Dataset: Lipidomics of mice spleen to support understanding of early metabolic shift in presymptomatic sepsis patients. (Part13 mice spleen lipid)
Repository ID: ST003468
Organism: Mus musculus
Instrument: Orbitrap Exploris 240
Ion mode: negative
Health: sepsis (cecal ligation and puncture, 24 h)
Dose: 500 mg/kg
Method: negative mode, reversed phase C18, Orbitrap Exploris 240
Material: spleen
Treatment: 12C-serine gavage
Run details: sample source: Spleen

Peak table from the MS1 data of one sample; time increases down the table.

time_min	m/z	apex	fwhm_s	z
10.51	852.515	1.3e5	16	-
10.52	241.056	1.0e6	8	-
10.52	964.483	9.1e5	12	1
10.52	1046.239	8.9e5	11	1
10.52	225.025	7.5e5	9	-
10.52	864.506	4.5e5	12	1
10.52	1027.391	2.7e5	10	-
10.52	1140.082	2.7e5	26	-
10.52	911.462	2.6e5	12	-
10.52	299.044	2.2e5	8	-
10.52	954.457	2.0e5	10	1
10.52	1095.441	1.9e5	10	-
10.52	1170.115	1.5e5	14	-
10.52	1162.428	1.4e5	15	-
10.52	876.146	1.2e5	8	-
10.53	224.027	1.0e6	9	1
10.53	824.497	4.2e5	12	1
10.53	298.047	2.7e5	9	-
10.53	1145.199	2.5e5	13	-
10.53	918.487	2.1e5	10	-
10.53	1146.085	2.1e5	26	-
10.53	201.071	2.0e5	9	-
10.53	1060.231	1.9e5	9	-
10.53	948.507	1.9e5	9	-
10.53	1071.217	1.8e5	12	-
10.53	810.526	1.7e5	15	-
10.53	1137.146	1.6e5	18	-
10.53	1059.231	1.5e5	12	-
10.53	1087.250	1.5e5	9	-
10.53	1068.221	1.4e5	16	-
10.54	203.087	7.5e5	11	-
10.54	903.517	3.6e5	12	-
10.54	851.511	2.9e5	12	-
10.54	1151.126	1.6e5	18	-
10.54	970.438	1.6e5	12	1
10.54	227.495	1.3e5	8	-
10.54	913.478	1.3e5	14	-
10.55	769.548	8.8e5	11	1
10.55	1176.150	4.9e5	11	1
10.55	1184.126	1.8e5	12	1
10.55	1079.171	1.8e5	6	1
10.55	1141.155	1.5e5	7	-
10.55	1112.099	1.2e5	15	-
10.56	1174.150	4.0e5	13	1
10.56	850.500	3.2e5	12	-
10.56	1050.251	2.8e5	11	-
10.56	970.500	2.2e5	13	1
10.56	1133.124	1.8e5	15	-
10.56	1138.146	1.6e5	16	-
10.56	951.142	1.4e5	5	1
10.56	1182.126	1.4e5	16	-
10.56	729.177	1.3e5	13	1
10.56	241.063	1.3e5	10	-
10.56	1154.134	1.2e5	11	1
10.58	1165.123	7.2e5	14	1
10.58	743.542	6.4e5	18	1
10.58	1168.118	3.9e5	16	1
10.58	886.481	2.9e5	11	1
10.58	767.576	2.1e5	8	-
10.58	1094.442	2.1e5	14	-
10.58	1208.166	1.5e5	9	-
10.58	1109.176	1.4e5	10	1
10.59	1026.450	3.6e5	14	1
10.59	1027.169	3.4e5	9	-
10.59	981.466	1.4e5	11	1
10.60	1144.083	3.8e5	22	-
10.60	1102.211	2.0e5	12	-
10.60	1122.174	1.7e5	5	-
10.60	1067.219	1.5e5	7	-
10.60	892.484	1.4e5	14	-
10.60	1153.130	1.3e5	14	-
10.61	1123.178	2.2e5	12	-
10.61	953.124	1.9e5	11	-
10.61	1030.160	1.4e5	6	-
10.61	1122.131	1.2e5	7	-
10.63	595.101	4.6e5	9	1
10.65	1141.085	2.1e5	24	-
10.66	840.612	3.4e5	12	1
10.66	1132.119	1.3e5	18	-
10.67	860.541	2.9e5	10	1
10.67	922.512	1.9e5	9	1
10.70	1011.200	1.3e5	10	1
10.70	434.872	1.2e5	156	-
10.71	966.195	4.9e5	11	-
10.71	965.195	4.7e5	11	-
10.71	803.105	1.5e5	10	-
10.72	893.155	4.6e5	12	1
10.72	288.936	2.4e5	156	-
10.72	875.145	2.0e5	12	1
10.74	967.193	3.8e5	12	1
10.75	584.526	2.2e5	11	1
10.75	1147.088	1.2e5	15	1
10.76	1138.063	1.8e5	9	1
10.77	1136.064	1.4e5	9	1
10.87	818.591	1.5e5	20	-
10.92	832.567	2.0e5	12	1
10.92	988.046	1.4e5	9	1
10.93	866.627	2.2e5	15	1
10.95	977.152	1.3e5	10	1
10.96	878.514	1.5e5	10	1
10.97	872.497	3.2e5	12	1
10.97	743.139	2.7e5	11	1
10.97	940.484	1.8e5	11	-
10.97	204.974	1.3e5	142	-
10.98	810.527	4.6e5	11	1
10.99	219.845	8.9e5	149	-
10.99	221.842	5.9e5	149	-
10.99	215.868	5.1e5	110	-
10.99	239.949	3.8e5	12	-
10.99	217.866	3.5e5	109	-
10.99	229.920	3.3e5	108	-
10.99	229.874	2.6e5	58	-
10.99	231.931	2.4e5	5	-
10.99	231.918	2.0e5	111	-
10.99	352.853	1.7e5	3	-
10.99	227.894	1.3e5	5	-
10.99	241.946	1.2e5	15	-
11.00	856.606	6.9e5	13	1
11.02	256.955	5.6e5	142	-
11.02	953.122	3.0e5	11	1
11.02	1131.132	1.5e5	11	1
11.02	769.557	1.4e5	16	-
11.03	346.018	1.8e5	29	1
11.04	502.138	3.6e5	24	-
11.04	203.087	1.3e5	12	-
11.05	1071.167	4.3e5	11	1
11.05	492.109	2.8e5	23	1
11.05	955.120	2.1e5	13	1
11.05	263.889	1.9e5	148	-
11.06	210.950	6.1e5	148	-
11.06	818.531	4.9e5	11	1
11.06	948.488	1.8e5	11	-
11.06	886.519	1.6e5	10	1
11.06	1088.159	1.3e5	23	1
11.07	880.501	2.9e5	12	1
11.08	493.242	3.9e5	31	1
11.08	904.503	1.8e5	13	-
11.09	842.529	2.6e5	12	1
11.09	504.135	2.4e5	24	1
11.09	512.166	2.1e5	21	1
11.09	271.921	1.5e5	31	-
11.09	972.490	1.3e5	11	1
11.10	221.025	4.6e5	33	-
11.10	299.002	3.1e5	150	-
11.10	261.892	2.8e5	149	-
11.10	308.908	1.4e5	112	-
11.15	858.581	2.7e5	15	1
11.16	920.554	1.7e5	15	-
11.17	780.564	1.4e5	13	1
11.18	1140.155	1.8e5	25	1
11.18	664.308	1.7e5	9	1
11.19	1025.161	8.5e5	18	1
11.21	1139.154	1.9e5	25	-
11.21	1030.158	1.4e5	19	-
11.26	882.622	1.5e5	19	-
11.26	1198.029	1.5e5	12	1
11.31	776.558	8.7e5	26	-
11.36	777.563	4.5e5	20	-
11.44	986.048	9.0e5	10	1
11.44	996.077	6.6e5	10	1
11.44	977.152	6.2e5	11	1
11.44	978.018	2.7e5	10	1
11.44	976.019	2.0e5	9	-
11.44	1006.105	1.4e5	9	1
11.46	743.139	6.1e5	11	1
11.46	1010.128	1.5e5	11	1
11.47	977.021	1.4e5	9	-
11.49	949.157	1.3e5	11	-
11.55	816.612	2.4e5	18	1
11.59	752.559	3.9e5	12	1
11.59	840.612	3.9e5	15	1
11.77	219.892	1.6e5	111	-
11.79	792.554	5.8e5	12	1
11.79	207.837	5.5e5	111	-
11.79	702.535	1.3e5	15	1
11.80	209.834	2.0e5	112	-
11.82	778.574	2.2e5	16	1
11.84	1029.158	1.7e5	19	-
11.84	836.543	1.5e5	11	1
11.87	257.819	2.4e5	148	-
11.88	1028.160	2.8e5	21	-
11.90	221.889	1.4e5	112	-
11.96	819.534	3.9e5	12	-
11.96	883.625	2.1e5	13	1
11.96	223.840	1.3e5	114	-
11.97	255.822	2.4e5	115	-
11.97	1016.476	1.2e5	11	1
11.98	886.518	2.3e5	13	1
12.00	818.531	7.6e5	13	-
12.00	882.622	3.5e5	13	-
12.00	948.489	2.7e5	13	1
12.00	808.502	1.5e5	13	-
12.01	880.501	4.3e5	13	1
12.07	803.628	8.5e5	13	1
12.08	726.544	2.5e5	26	-
12.10	1004.169	2.0e5	11	-
12.10	805.634	1.3e5	12	-
12.11	1011.200	9.7e5	12	-
12.11	829.643	3.3e5	13	1
12.11	966.195	2.8e5	18	-
